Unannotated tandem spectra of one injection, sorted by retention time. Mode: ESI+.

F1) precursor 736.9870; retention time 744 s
107.088,257;
222.879,321;
255.240,731;
287.119,321;
320.202,244;
331.234,346;
344.191,244;
368.657,257;
386.193,321;
423.265,244;
440.966,231;
441.165,629;
454.230,295;
468.253,244;
480.252,424;
500.402,282;
600.934,270;
604.402,565;
638.746,244;
653.833,295;
654.949,257;
697.395,889;
697.413,999;
710.059,308;
713.447,334;
718.542,231

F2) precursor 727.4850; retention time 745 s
207.129,410;
304.119,321;
317.135,321;
323.047,428;
329.242,393;
344.063,321;
389.160,428;
389.211,357;
424.941,571;
461.273,874;
478.921,553;
487.507,339;
490.172,321;
494.154,321;
557.303,999;
584.935,375;
613.262,589;
660.312,410;
668.490,375;
684.557,428;
686.642,339;
690.044,535

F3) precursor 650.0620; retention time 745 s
145.123,415;
222.080,358;
239.098,528;
261.109,396;
281.076,434;
286.140,509;
301.213,396;
319.178,396;
330.175,358;
336.222,377;
344.186,490;
372.221,358;
428.307,471;
455.302,339;
476.356,339;
482.772,999;
485.300,396;
497.298,339;
508.305,622;
515.327,698;
542.360,358;
548.938,339;
565.446,471;
566.303,396;
577.278,396;
577.407,396;
578.387,528;
587.414,358;
632.370,415;
645.058,339

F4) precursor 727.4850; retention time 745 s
80.955,479;
145.995,479;
151.148,399;
199.114,380;
205.144,399;
226.123,380;
239.157,399;
266.173,399;
307.204,380;
352.723,799;
373.203,539;
404.273,999;
405.069,359;
433.231,460;
445.284,659;
467.328,380;
480.757,759;
511.809,420;
521.688,479;
538.942,420;
557.197,399;
601.300,639;
618.866,380;
643.189,420;
646.957,479;
662.838,420;
682.427,560;
683.405,519;
686.427,460;
690.526,560;
725.478,460

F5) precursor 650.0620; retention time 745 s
137.138,524;
201.138,500;
217.079,500;
217.171,599;
235.120,450;
239.172,450;
253.103,450;
264.944,674;
287.267,474;
290.104,524;
338.207,599;
349.184,624;
352.906,799;
395.257,824;
438.205,524;
487.092,549;
510.130,450;
527.879,874;
536.978,450;
569.005,649;
600.059,500;
604.435,500;
609.974,999;
622.480,474;
632.371,524;
632.409,624;
633.330,999;
633.386,699;
637.247,474

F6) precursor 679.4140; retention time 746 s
239.184,351;
246.119,316;
273.828,403;
327.189,386;
363.251,316;
365.318,316;
367.267,368;
387.201,316;
417.051,316;
441.160,438;
453.293,316;
473.349,333;
615.401,859;
617.361,333;
619.105,333;
633.508,999;
637.361,333;
668.457,351

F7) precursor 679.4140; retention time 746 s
109.102,375;
157.973,321;
205.157,321;
227.127,339;
255.059,339;
293.204,446;
316.184,339;
331.191,357;
375.154,321;
376.743,856;
410.911,375;
434.054,410;
477.319,517;
479.165,464;
481.133,392;
491.278,321;
511.369,321;
518.102,999;
534.225,624;
540.833,375;
547.207,357;
595.131,357;
610.309,428;
617.346,357;
621.450,357;
633.974,517;
638.416,357;
639.362,357;
642.708,357;
662.342,357;
679.409,727

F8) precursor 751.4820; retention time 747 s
214.984,555;
234.159,860;
386.181,527;
397.253,500;
459.983,860;
477.090,638;
483.305,666;
490.153,527;
618.484,805;
621.655,860;
671.408,721;
677.423,555;
689.547,832;
692.287,527;
733.445,805;
738.952,583;
741.108,999

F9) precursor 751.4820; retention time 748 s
175.132,237;
205.141,180;
239.165,170;
302.079,170;
397.398,180;
429.211,170;
438.236,208;
474.316,237;
493.388,180;
571.507,455;
627.018,189;
671.299,180;
691.418,170;
706.257,180;
725.456,284;
731.630,606;
733.600,313;
751.483,999

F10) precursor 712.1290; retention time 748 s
59.051,587;
89.052,300;
141.090,337;
193.126,537;
206.120,337;
207.143,225;
268.089,250;
310.707,375;
311.185,412;
325.193,512;
335.216,999;
441.232,250;
498.656,362;
543.319,849;
545.303,337;
545.366,387;
558.768,237;
565.350,387;
572.466,237;
580.793,237;
595.115,287;
602.236,337;
624.490,325;
626.944,225;
627.394,375;
645.342,262;
653.898,237;
654.946,337;
667.392,225;
672.562,262;
673.452,250;
674.465,312;
676.490,300;
685.116,300

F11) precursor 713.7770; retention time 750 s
281.132,313;
292.151,358;
320.221,373;
362.186,298;
385.947,313;
394.322,268;
436.321,268;
441.143,268;
509.383,373;
543.005,298;
551.503,522;
572.500,298;
573.490,999;
574.483,566;
608.405,298;
614.903,313;
620.398,373;
651.499,298;
662.887,358;
669.006,268;
673.473,388;
674.286,388

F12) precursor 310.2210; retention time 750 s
81.041,268;
107.006,179;
109.103,179;
135.116,209;
159.083,308;
170.107,179;
184.128,417;
185.117,238;
198.124,288;
224.109,189;
224.135,328;
236.089,179;
240.109,179;
240.167,189;
252.093,179;
252.184,417;
268.295,388;
310.217,999

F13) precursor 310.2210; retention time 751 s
81.075,596;
82.077,284;
114.979,468;
131.088,298;
133.071,298;
139.036,312;
156.099,369;
157.102,284;
170.099,426;
171.116,284;
178.131,270;
184.111,284;
184.119,713;
191.103,426;
193.054,284;
199.097,256;
214.169,994;
226.125,653;
227.146,625;
253.165,341;
268.303,326;
296.205,270;
310.221,999

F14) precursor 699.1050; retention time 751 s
133.085,367;
177.111,264;
264.182,308;
285.228,279;
349.111,264;
392.156,381;
400.200,293;
404.073,293;
411.063,293;
446.117,293;
466.271,528;
473.335,411;
493.909,337;
609.383,601;
612.069,279;
638.976,396;
647.401,264;
654.400,381;
655.320,587;
659.425,426;
659.596,293;
665.475,308;
688.676,469;
699.095,999

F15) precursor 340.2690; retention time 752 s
69.034,476;
81.071,619;
93.980,476;
97.066,999;
109.102,476;
119.083,999;
121.101,428;
124.117,428;
147.114,571;
171.085,690;
193.083,714;
197.141,571;
199.131,476;
203.080,642;
233.120,476;
236.101,428;
253.215,690;
272.117,500;
278.189,500;
296.140,880;
300.293,547;
301.074,452;
322.246,809;
323.278,833;
327.196,452

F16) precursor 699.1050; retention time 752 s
178.055,404;
205.133,383;
263.167,404;
299.253,829;
311.293,510;
312.285,447;
313.296,744;
321.242,425;
368.277,383;
408.365,447;
430.383,999;
530.250,425;
600.407,447;
615.303,404;
617.097,447;
640.410,489

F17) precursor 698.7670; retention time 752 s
115.083,539;
279.089,166;
305.163,222;
311.286,158;
311.300,158;
334.222,238;
389.260,349;
408.998,143;
444.900,151;
452.268,206;
455.204,151;
468.286,190;
515.366,301;
608.478,198;
641.435,214;
658.425,143;
659.423,158;
663.063,198;
693.364,151;
698.773,999

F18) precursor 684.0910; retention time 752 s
139.078,86;
209.116,173;
329.153,151;
365.080,112;
383.199,229;
386.260,142;
407.294,104;
415.170,86;
430.092,78;
435.174,86;
486.714,108;
617.349,86;
639.361,95;
645.999,164;
666.657,82;
684.099,999

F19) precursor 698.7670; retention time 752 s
140.068,123;
183.183,78;
231.100,75;
256.956,78;
265.072,53;
287.028,148;
311.290,75;
320.224,53;
327.143,50;
352.156,78;
357.232,61;
387.744,56;
405.422,67;
421.113,50;
424.770,56;
432.176,56;
472.365,109;
479.340,50;
488.301,134;
507.385,56;
522.438,64;
545.301,56;
588.344,59;
658.023,70;
661.168,61;
677.434,53;
682.205,50;
698.770,999

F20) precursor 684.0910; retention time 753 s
256.222,247;
321.184,208;
341.101,178;
371.127,247;
457.257,178;
485.310,178;
492.656,218;
495.412,237;
527.262,218;
569.997,237;
612.402,237;
638.274,663;
640.933,297;
643.345,188;
656.353,188;
667.365,999

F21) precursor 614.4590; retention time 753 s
89.061,559;
133.084,322;
133.093,508;
151.092,356;
168.118,322;
217.176,389;
261.039,305;
265.168,339;
278.170,440;
295.090,457;
302.024,305;
309.247,305;
313.224,406;
315.198,356;
324.255,305;
371.117,508;
383.010,322;
389.174,305;
389.210,322;
415.255,339;
477.005,339;
501.582,389;
502.144,339;
569.516,339;
574.328,999;
574.359,305;
576.443,356;
597.256,305;
598.307,339

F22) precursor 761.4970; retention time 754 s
187.112,315;
191.134,315;
223.144,350;
262.178,526;
279.169,473;
346.248,736;
410.255,368;
424.203,614;
444.833,473;
545.383,315;
558.317,981;
563.503,403;
566.735,421;
577.498,421;
685.605,350;
701.832,315;
714.740,579;
715.467,421;
720.982,315;
761.487,999

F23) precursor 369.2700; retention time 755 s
95.093,515;
109.106,560;
123.048,272;
123.116,272;
129.058,318;
139.032,272;
142.076,272;
179.109,303;
183.121,363;
191.181,272;
193.154,287;
203.147,303;
211.141,545;
215.139,318;
235.127,348;
235.137,984;
237.012,272;
251.087,409;
261.145,272;
268.172,303;
280.833,272;
286.954,303;
288.232,303;
297.249,318;
320.348,318;
323.195,999;
328.272,424;
333.210,636;
341.154,272;
342.302,303;
351.229,272;
369.268,621

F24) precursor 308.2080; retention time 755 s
81.070,238;
83.089,214;
95.049,214;
105.069,226;
169.097,238;
171.120,357;
183.119,250;
193.126,238;
195.079,345;
223.134,369;
224.135,285;
226.124,214;
226.142,214;
227.171,404;
236.143,297;
237.123,440;
266.998,309;
278.142,250;
278.184,476;
279.182,999;
293.095,214;
308.213,523

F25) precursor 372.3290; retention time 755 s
123.015,720;
126.988,346;
135.106,317;
137.039,259;
156.100,634;
159.110,288;
161.026,302;
173.089,475;
174.127,417;
175.055,259;
184.893,374;
186.127,590;
203.047,317;
218.115,360;
221.104,259;
228.183,417;
229.152,302;
266.995,999;
267.005,259;
282.052,634;
313.197,288;
316.202,691;
331.309,274;
333.082,302;
354.280,274;
354.317,346;
355.207,302

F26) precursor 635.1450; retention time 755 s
171.992,40;
175.134,36;
185.117,48;
191.124,44;
253.136,58;
289.066,42;
306.960,40;
309.287,40;
362.961,42;
377.259,66;
407.390,74;
413.191,64;
438.806,36;
442.478,38;
519.858,42;
522.119,94;
538.339,76;
561.370,44;
602.342,88;
607.362,134;
617.377,36;
618.393,44;
618.426,42;
635.151,999

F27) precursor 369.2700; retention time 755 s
97.106,644;
125.137,423;
133.067,339;
137.055,322;
137.061,339;
149.130,356;
159.132,627;
160.095,474;
165.170,322;
168.076,322;
179.064,373;
183.116,322;
189.070,407;
197.082,525;
211.150,322;
216.176,339;
217.082,356;
218.165,440;
221.073,339;
221.121,525;
232.185,339;
257.126,407;
281.057,542;
282.229,322;
283.072,661;
287.241,339;
288.238,999;
288.250,694;
295.234,356;
297.246,559;
309.093,339;
314.248,322;
323.273,525;
329.214,813;
335.222,440;
339.113,339

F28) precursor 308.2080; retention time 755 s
94.039,339;
98.987,321;
121.060,321;
147.078,321;
150.105,321;
159.121,339;
170.107,428;
173.135,838;
196.108,500;
209.129,874;
211.106,535;
224.140,375;
225.993,321;
236.157,999;
249.146,392;
251.174,428;
253.150,375;
263.157,428;
267.014,482;
279.170,357;
279.204,999;
290.211,357;
293.212,321;
306.126,357

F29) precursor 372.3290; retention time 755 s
73.047,137;
78.985,157;
109.058,123;
133.063,212;
149.052,184;
164.927,137;
177.074,123;
200.858,137;
207.080,123;
216.099,137;
216.174,130;
229.126,157;
229.153,143;
250.966,137;
260.202,232;
266.009,130;
266.988,131;
267.000,727;
267.012,113;
267.035,253;
268.011,382;
271.226,143;
281.194,164;
287.181,164;
341.217,137;
354.169,191;
355.140,130;
356.255,191;
366.370,130;
372.324,999

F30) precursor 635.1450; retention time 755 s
175.130,26;
175.160,55;
205.085,74;
257.129,26;
271.201,35;
279.092,26;
305.256,55;
349.171,70;
368.059,35;
374.207,54;
382.708,32;
396.939,59;
405.986,36;
451.933,30;
486.245,44;
505.344,26;
577.349,30;
592.510,41;
633.421,32;
635.148,999

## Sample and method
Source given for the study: cover crops
Preparation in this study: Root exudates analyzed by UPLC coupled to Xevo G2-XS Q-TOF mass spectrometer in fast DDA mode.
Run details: material: root exudate
Dataset: CoverCrop RootExudates LCMS/MS DDA
